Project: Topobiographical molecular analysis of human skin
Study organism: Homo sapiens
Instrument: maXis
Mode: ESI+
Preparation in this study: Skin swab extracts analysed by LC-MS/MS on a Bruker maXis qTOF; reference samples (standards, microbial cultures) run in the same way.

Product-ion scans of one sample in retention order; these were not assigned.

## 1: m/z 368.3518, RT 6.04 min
368.355[999]|138.099[160]|207.208[129]|216.012[129]|234.102[129]|340.225[127]|286.281[123]|327.200[123]|321.219[121]|342.250[121]|173.132[119]|281.212[119]|193.131[117]|300.038[117]

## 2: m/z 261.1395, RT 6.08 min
259.116[999]|259.222[293]|209.125[268]|149.011[235]|202.131[228]|259.164[228]|225.058[225]|219.985[214]|228.133[203]|237.903[189]|241.111[182]|129.976[178]|217.074[178]|205.089[171]

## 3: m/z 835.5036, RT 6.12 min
835.504[999]|424.048[152]|533.020[148]|726.136[144]|792.230[142]|351.052[138]|327.751[132]|459.479[132]|551.197[132]|535.137[130]|713.313[126]|321.219[124]|227.200[118]|350.929[118]

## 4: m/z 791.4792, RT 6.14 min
791.476[999]|567.652[144]|229.216[142]|509.315[136]|730.252[131]|521.052[124]|789.953[120]|378.970[118]|675.035[118]|789.640[118]|320.963[113]|354.163[109]|571.345[109]|629.032[107]

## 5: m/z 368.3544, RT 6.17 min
368.355[999]|321.214[103]|167.144[86]|352.347[83]|335.300[80]|339.227[80]|231.060[78]|366.193[77]|193.162[76]|122.062[75]|250.758[74]|133.106[72]|308.318[72]|327.199[72]

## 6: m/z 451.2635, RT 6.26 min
451.261[999]|227.202[387]|339.225[239]|274.139[166]|432.234[157]|431.201[152]|213.084[150]|173.080[148]|192.841[146]|206.956[146]|373.230[146]|251.082[143]|440.261[141]|133.110[139]

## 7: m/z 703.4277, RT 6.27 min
703.424[999]|339.219[91]|408.148[91]|156.071[89]|422.275[87]|152.944[84]|345.159[83]|444.129[82]|497.276[82]|701.421[79]|121.068[78]|217.097[78]|349.195[78]|375.192[78]

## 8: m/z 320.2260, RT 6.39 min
320.230[999]|227.107[245]|147.001[174]|258.064[174]|277.084[153]|221.019[148]|118.942[146]|296.990[146]|303.247[146]|283.163[143]|147.078[140]|208.958[140]|233.135[140]|275.078[140]

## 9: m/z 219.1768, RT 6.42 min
217.106[999]|219.176[232]|147.121[59]|137.051[53]|146.105[53]|147.998[52]|199.065[51]|211.001[51]|201.019[50]|130.964[45]|131.085[44]|118.041[39]|201.979[39]|185.995[33]

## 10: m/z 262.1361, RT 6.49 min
262.135[999]|231.153[184]|208.151[170]|118.857[159]|259.874[150]|185.884[148]|165.833[146]|260.164[146]|203.145[144]|112.971[141]|237.030[141]|207.826[139]|226.152[139]|240.049[135]

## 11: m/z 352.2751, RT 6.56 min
350.265[999]|350.342[872]|309.207[316]|194.114[273]|304.265[230]|286.860[184]|160.977[175]|281.042[173]|274.040[170]|335.072[165]|350.183[162]|203.068[159]|335.192[159]|250.113[157]

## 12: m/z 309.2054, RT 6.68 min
309.206[999]|219.174[188]|307.163[186]|295.686[143]|161.055[140]|191.080[132]|269.146[124]|291.888[113]|175.933[109]|221.155[109]|266.046[109]|198.181[107]|223.209[106]|271.232[106]

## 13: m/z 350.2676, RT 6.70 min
304.264[999]|350.269[960]|309.202[575]|128.148[178]|170.847[175]|310.211[175]|236.185[172]|303.254[172]|331.256[164]|304.156[161]|305.256[161]|339.221[161]|243.786[159]|304.232[159]

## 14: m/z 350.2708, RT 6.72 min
350.270[999]|225.181[313]|249.110[274]|275.167[274]|130.825[266]|239.236[266]|341.882[266]|208.162[262]|348.284[257]|151.107[253]|289.047[249]|309.143[249]|144.066[240]|348.062[240]

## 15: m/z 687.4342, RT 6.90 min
687.434[999]|615.714[209]|255.237[197]|321.212[197]|337.213[194]|663.130[187]|173.085[179]|633.370[179]|357.228[169]|356.368[167]|599.199[164]|685.660[164]|223.129[152]|339.219[152]

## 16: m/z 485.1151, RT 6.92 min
485.117[999]|446.198[203]|483.337[182]|401.059[173]|194.011[171]|482.272[171]|453.242[161]|359.921[159]|256.064[157]|251.148[150]|324.228[148]|357.066[145]|399.217[145]|307.969[143]

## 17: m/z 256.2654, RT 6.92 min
256.265[999]|239.149[191]|102.099[132]|177.125[128]|187.030[126]|100.079[121]|109.105[121]|169.190[121]|116.106[119]|129.091[110]|254.247[106]|121.011[98]|247.021[98]|173.155[95]

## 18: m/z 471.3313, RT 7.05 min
471.334[999]|386.965[199]|403.097[188]|229.062[182]|380.210[182]|428.191[171]|259.113[166]|451.879[166]|190.998[160]|327.290[160]|286.045[152]|303.178[152]|339.235[149]|429.249[149]

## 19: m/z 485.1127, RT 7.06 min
485.114[999]|483.353[194]|315.180[136]|432.345[127]|299.076[126]|146.103[118]|156.887[118]|265.252[118]|305.169[117]|483.318[117]|157.089[115]|383.810[115]|193.103[113]|421.292[113]

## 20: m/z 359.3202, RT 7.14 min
339.347[999]|338.340[372]|339.224[341]|341.307[322]|267.274[250]|341.347[193]|311.310[191]|340.349[174]|343.056[130]|196.114[126]|275.831[107]|107.088[104]|204.076[102]|357.356[101]

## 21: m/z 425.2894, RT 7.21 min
425.290[999]|315.182[95]|331.218[85]|423.350[82]|95.089[62]|121.068[62]|324.292[60]|379.221[57]|377.334[56]|422.403[56]|377.778[55]|413.275[55]|187.011[54]|187.073[54]

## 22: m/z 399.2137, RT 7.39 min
399.213[999]|171.140[596]|317.166[297]|325.134[198]|378.161[198]|189.919[177]|217.150[172]|330.001[167]|180.054[165]|142.158[162]|253.262[162]|300.007[162]|271.003[160]|274.129[157]

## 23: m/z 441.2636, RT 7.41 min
441.260[999]|399.199[250]|395.351[193]|95.093[188]|335.046[185]|370.032[175]|235.208[167]|255.139[165]|315.385[160]|183.082[157]|249.151[157]|229.081[155]|125.062[149]|335.185[149]

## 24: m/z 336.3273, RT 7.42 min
336.330[999]|229.084[707]|305.138[690]|321.319[690]|239.227[681]|325.870[645]|311.343[628]|329.745[610]|294.913[601]|327.178[592]|282.718[575]|149.133[566]|235.855[566]|270.319[566]

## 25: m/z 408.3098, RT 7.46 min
406.331[999]|221.176[497]|360.325[398]|361.326[295]|250.179[253]|266.172[202]|406.291[164]|251.176[152]|220.166[135]|339.222[113]|236.166[102]|206.155[95]|363.268[92]|123.070[87]

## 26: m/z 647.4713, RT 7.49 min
647.468[999]|645.411[308]|616.376[219]|542.318[213]|449.354[204]|211.175[190]|643.981[190]|419.308[184]|555.126[181]|395.288[179]|475.745[179]|217.106[170]|382.307[170]|644.506[170]

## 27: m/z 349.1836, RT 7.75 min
349.185[999]|347.186[218]|304.269[148]|180.973[105]|201.041[96]|133.089[94]|311.147[94]|245.124[88]|311.112[87]|336.669[87]|149.021[84]|209.184[84]|241.222[84]|305.269[84]

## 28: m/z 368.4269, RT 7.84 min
368.428[999]|366.231[183]|366.383[178]|158.105[173]|210.187[173]|129.055[171]|350.324[171]|352.324[171]|307.160[166]|100.994[161]|339.232[158]|298.246[156]|267.270[153]|244.113[151]

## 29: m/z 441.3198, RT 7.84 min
441.320[999]|439.205[227]|425.345[143]|397.145[132]|351.361[128]|298.744[126]|435.727[122]|385.178[118]|285.971[115]|380.395[115]|221.134[113]|271.153[113]|409.194[111]|279.310[105]

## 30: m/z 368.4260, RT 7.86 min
368.426[999]|209.087[117]|199.903[110]|230.223[103]|121.066[95]|95.104[92]|327.218[92]|333.316[88]|125.097[85]|222.197[85]|256.934[82]|344.945[82]|211.203[81]|285.870[81]
